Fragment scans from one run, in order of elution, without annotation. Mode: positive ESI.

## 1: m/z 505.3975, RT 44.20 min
246.0051 8
361.4166 9
375.4105 6
415.1970 5
428.4198 4
460.3942 16
463.4185 8
487.3691 100
488.4203 52

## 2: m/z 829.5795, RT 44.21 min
184.0366 15
185.0633 5
219.1696 100
728.6700 9
741.5326 6
749.5404 8
757.2023 5
769.5648 6
786.5917 6
811.8684 26

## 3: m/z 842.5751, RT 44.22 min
313.3729 26
624.9025 100
625.7101 90
642.2936 37
656.6136 23
657.6196 72
705.7180 27
787.5226 70
824.6211 55
842.5656 73

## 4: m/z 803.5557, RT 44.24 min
219.1199 27
220.1582 64
311.3352 46
458.2392 22
560.3723 16
618.5743 21
649.6177 37
767.3286 17
785.9152 100
786.5786 61

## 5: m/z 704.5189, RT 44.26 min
183.9565 100
184.9908 14

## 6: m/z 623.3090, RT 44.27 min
143.0355 10
145.0482 10
157.0869 10
169.0762 13
183.0853 11
185.1047 11
197.1274 10
239.1996 19
313.2664 100
367.3054 22

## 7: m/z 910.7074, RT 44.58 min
283.0790 14
284.1055 6
627.5759 11
628.4645 9
648.5820 60
649.5841 31
650.5316 100
725.5011 52
823.5225 10
892.9600 10

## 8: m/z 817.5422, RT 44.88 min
219.1116 100
280.0236 12
625.4434 11
632.3096 35
645.8114 10
688.4730 62
719.5017 10
744.3710 44
757.6062 12
800.3871 17

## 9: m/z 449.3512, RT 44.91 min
99.1042 14
141.0705 58
142.1160 68
143.1199 8
287.7055 8
289.1636 35
290.1162 96
291.1674 100
308.1925 14
309.2052 19

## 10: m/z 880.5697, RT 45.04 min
184.0407 100
184.9760 18
186.0859 11
551.4357 5
569.2906 4
695.5792 24
793.6113 8

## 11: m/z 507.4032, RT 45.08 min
249.2553 30
319.3951 52
409.3149 68
435.4841 51
447.4876 100
471.8672 58

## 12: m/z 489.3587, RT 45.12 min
206.0250 3
208.0303 7
350.3716 36
388.2237 7
406.3358 20
471.3628 71
472.3037 100
473.4088 6

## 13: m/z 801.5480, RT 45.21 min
183.9556 12
219.1478 100
550.2036 19
647.5787 14
672.6260 18
703.2812 16
741.5234 13
779.3975 16
783.5322 27
784.4587 37

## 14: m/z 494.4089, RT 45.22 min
172.2207 4
275.0757 4
432.1774 8
434.2636 6
439.2668 56
448.3170 16
449.3684 100
451.1721 7
476.3341 13
477.3387 14

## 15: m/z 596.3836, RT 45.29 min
383.1396 12
439.2025 100
495.2647 49
551.3276 8

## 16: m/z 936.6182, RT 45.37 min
452.2506 32
639.3643 35
813.6895 35
828.6210 32
848.5446 34
849.3685 70
877.4371 61
878.6367 87
918.5005 96
919.7321 100

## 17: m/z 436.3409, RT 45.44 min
98.9841 100
149.0229 13
154.1233 9
155.1266 4
171.1476 4
210.9488 7
251.0467 9
309.3434 4
324.2323 8
359.7453 4

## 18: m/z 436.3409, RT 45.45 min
137.0408 46
154.0096 48
212.9039 24
220.1705 47
296.3649 61
323.0504 49
324.9242 100
401.3950 22
418.4036 87
419.7017 25

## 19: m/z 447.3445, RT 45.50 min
85.0951 9
99.0881 9
141.0475 57
148.9365 4
289.0692 100
307.1206 18

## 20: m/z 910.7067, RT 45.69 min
628.4982 4
648.6871 7
649.5973 5
650.5170 12
725.5538 100
727.4548 14
851.3667 23
852.4066 4
892.6489 4
893.5549 5

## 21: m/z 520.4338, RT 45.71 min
349.3366 15
352.3712 15
412.2076 11
435.0572 14
475.2139 18
492.4214 14
502.3314 100
503.4195 55
504.1389 14
511.3594 10

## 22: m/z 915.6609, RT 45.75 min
469.3089 100
627.8086 3
730.4921 10
731.5369 6
759.6128 3
829.5514 4
897.6376 9

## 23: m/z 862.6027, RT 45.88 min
655.4991 10
676.6354 18
677.6095 100
679.4705 10
764.5734 37
771.5699 13
775.5366 33
777.5105 18
803.4630 16
804.7020 8

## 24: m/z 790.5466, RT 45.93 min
341.2686 5
392.2362 5
463.1650 10
509.2065 4
637.7532 3
649.4962 100
667.5278 4
772.5093 10

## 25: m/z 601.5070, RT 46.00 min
204.1333 13
263.1959 15
265.3247 14
313.1792 29
314.3216 100
315.2347 52
319.3592 18
345.3895 14
527.4897 13
583.5283 19

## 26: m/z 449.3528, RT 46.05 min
99.0508 12
141.0396 55
142.0406 42
149.0598 9
289.0501 39
290.1161 91
291.2165 100
308.1584 10
309.0561 19
431.3437 17

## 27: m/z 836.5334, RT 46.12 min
509.2756 3
649.5653 6
650.5090 10
651.5630 100
738.6355 7
749.4550 21
818.5272 4

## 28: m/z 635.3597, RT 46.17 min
220.2196 6
225.0881 18
243.1851 9
253.1276 32
337.1964 25
338.0765 10
429.2268 100
579.4156 37
616.7806 6
617.7346 8

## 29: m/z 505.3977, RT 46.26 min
279.1941 15
323.3776 24
358.1756 20
433.2559 15
445.2698 19
459.4371 47
460.3612 100
473.4764 55
487.3846 83
488.4029 97

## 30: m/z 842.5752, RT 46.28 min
198.9668 34
561.9520 19
625.5870 100
657.5913 33
666.5701 16
744.7804 34
755.5436 20
782.8777 32
783.5535 72
824.5061 53

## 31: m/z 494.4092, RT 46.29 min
155.1246 15
374.3059 29
422.4184 100
424.3567 21
431.5164 17
434.4920 22
436.2701 27
439.2049 26
449.5067 28
476.3706 45

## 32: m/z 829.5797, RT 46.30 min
124.9371 9
184.0729 100
185.0769 9
219.1737 79
437.2014 10
438.2115 7
463.2084 8
485.2035 17
486.2086 16
742.4442 39

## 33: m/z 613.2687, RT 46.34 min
239.1499 39
339.9218 19
594.8363 4
596.1249 100

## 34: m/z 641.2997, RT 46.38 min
203.2500 34
283.2318 98
355.2577 58
455.2653 84
479.1814 59
543.5242 82
585.5118 29
623.1353 100

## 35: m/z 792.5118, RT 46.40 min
343.3456 3
407.2679 3
510.3995 6
545.2994 4
625.5454 4
649.7559 4
651.5481 15
655.8934 6
732.6161 9
792.5127 100

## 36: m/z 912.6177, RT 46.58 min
239.8523 31
286.9903 100
503.4226 33
593.2307 29
596.6383 30
729.3851 80
809.4723 30
840.6168 34
860.6768 32
890.7358 31

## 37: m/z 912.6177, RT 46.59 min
287.1225 16
630.2423 26
727.5659 100
729.4502 51
825.5474 44
827.4558 76
852.4604 25
853.5160 57
854.6915 15
895.6525 14

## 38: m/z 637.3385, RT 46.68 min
327.3532 8
338.2414 6
367.2406 11
368.2456 10
375.0219 31
376.0810 15
431.1190 45
432.1387 47
581.2095 100
582.3452 6

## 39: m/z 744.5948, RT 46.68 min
146.9812 18
179.0459 6
184.0731 35
431.1512 6
537.0797 6
538.0735 6
539.0723 35
560.4984 19
561.5030 100
685.4982 29

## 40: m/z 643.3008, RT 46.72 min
195.2081 13
358.3061 17
362.3584 10
383.4326 11
515.2106 16
533.0649 41
585.4442 9
599.2964 11
625.4586 100
626.2294 12

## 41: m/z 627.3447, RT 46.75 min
173.1164 7
267.2094 15
288.1437 6
308.2079 8
339.3504 63
340.3622 95
341.3155 100
342.3254 80
343.3650 42
534.6160 9

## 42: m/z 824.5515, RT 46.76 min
386.2533 66
483.2463 38
484.1914 50
568.3143 90
639.3740 55
694.5355 85
721.5653 85
750.1926 93
803.4584 49
806.6034 100

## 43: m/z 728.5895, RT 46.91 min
184.0727 14
252.2675 22
253.2710 20
254.2743 5
264.2678 99
265.2711 100
266.2741 34
282.2781 10
283.2811 9
548.5298 10

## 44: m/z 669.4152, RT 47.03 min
549.5292 11
566.5349 11
571.4169 24
606.4563 22
611.4758 44
613.4266 10
624.3550 100
625.5325 27
651.5493 22
652.4873 26

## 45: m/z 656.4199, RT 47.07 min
443.1769 5
499.2382 100
555.3011 65
611.3635 14

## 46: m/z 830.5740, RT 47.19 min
183.9478 100
185.0207 15
624.7040 4
646.5827 9
733.5767 3
744.5437 11

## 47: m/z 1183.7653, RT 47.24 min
550.5273 19
893.5057 21
913.8735 36
950.9425 36
1122.9359 56
1145.6586 27
1149.5768 67
1153.5219 26
1166.1379 100
1166.7484 44

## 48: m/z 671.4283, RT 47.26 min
545.6443 17
551.4419 11
573.4722 50
608.4901 17
612.4044 100
613.3776 38
626.6877 13
653.4785 23
654.3723 40
656.5473 10

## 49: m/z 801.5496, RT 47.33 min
361.2648 44
488.1209 38
554.3252 43
609.3025 34
629.6222 100
659.4998 82
661.5425 70
721.2894 53
743.3711 94
770.2305 96

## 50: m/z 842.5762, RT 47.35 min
184.0952 13
516.3121 30
628.5769 13
673.5735 25
680.8014 15
688.1360 16
714.5422 13
728.9316 25
799.6455 21
842.5760 100

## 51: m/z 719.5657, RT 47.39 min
183.9861 100
184.9005 17
463.2965 10
578.2336 6
595.4845 34
616.3800 4
622.5300 12
632.5339 8
701.3977 5
702.6367 26

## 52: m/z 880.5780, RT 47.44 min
184.0517 100
373.2103 12
487.2590 17
552.2632 84
553.2911 17
695.5453 24
735.4858 7
792.5032 12
793.5715 96
837.5618 11

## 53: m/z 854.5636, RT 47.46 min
184.0917 22
671.5244 17
767.4884 50
794.5768 15
795.5642 100

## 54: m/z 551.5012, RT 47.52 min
123.0845 4
125.0464 1
137.0099 3
151.0190 3
165.1043 2
221.1488 4
239.1319 41
495.3818 3
533.5300 2
551.4985 100

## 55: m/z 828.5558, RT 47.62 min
610.5933 3
643.4867 5
645.6281 7
687.5590 4
691.6031 3
741.5562 28
768.5667 6
769.5001 100
785.5028 21
810.5500 5

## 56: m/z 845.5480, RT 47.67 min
461.3094 12
570.3489 12
606.8573 12
638.1890 12
660.5915 50
744.5055 12
747.5183 29
758.5369 100
802.6333 13
815.3987 12

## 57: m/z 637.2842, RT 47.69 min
311.1056 4
313.0502 5
337.0198 4
369.1653 15
371.0159 76
393.0757 9
449.1271 100
525.2563 8
581.2326 21

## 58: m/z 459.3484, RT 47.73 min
170.0415 10
206.0101 22
254.2793 4
256.2473 3
320.3067 5
376.2441 55
442.3389 100
443.3236 6
459.3461 31

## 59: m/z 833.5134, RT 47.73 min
184.0729 31
185.0766 9
186.0772 6
265.0077 3
283.0183 100
551.5024 25

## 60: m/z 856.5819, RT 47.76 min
183.9651 56
207.9304 9
286.9375 100
287.9352 23
551.3918 15
599.1182 7
649.6118 17
671.5193 70
758.6350 9
769.4285 53

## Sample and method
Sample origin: Mus musculus
Instrument: LTQ Orbitrap Velos
Time: 1 days
Treatment: mock (PBS)
Material: brain cortex
Method: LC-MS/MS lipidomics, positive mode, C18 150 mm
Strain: C57BL/6J
Extract: MPLEx chloroform/methanol, lipid phase
Data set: Mouse cortex lipidome response to West Nile Virus
Keywords: omics, lipidomics, WNV
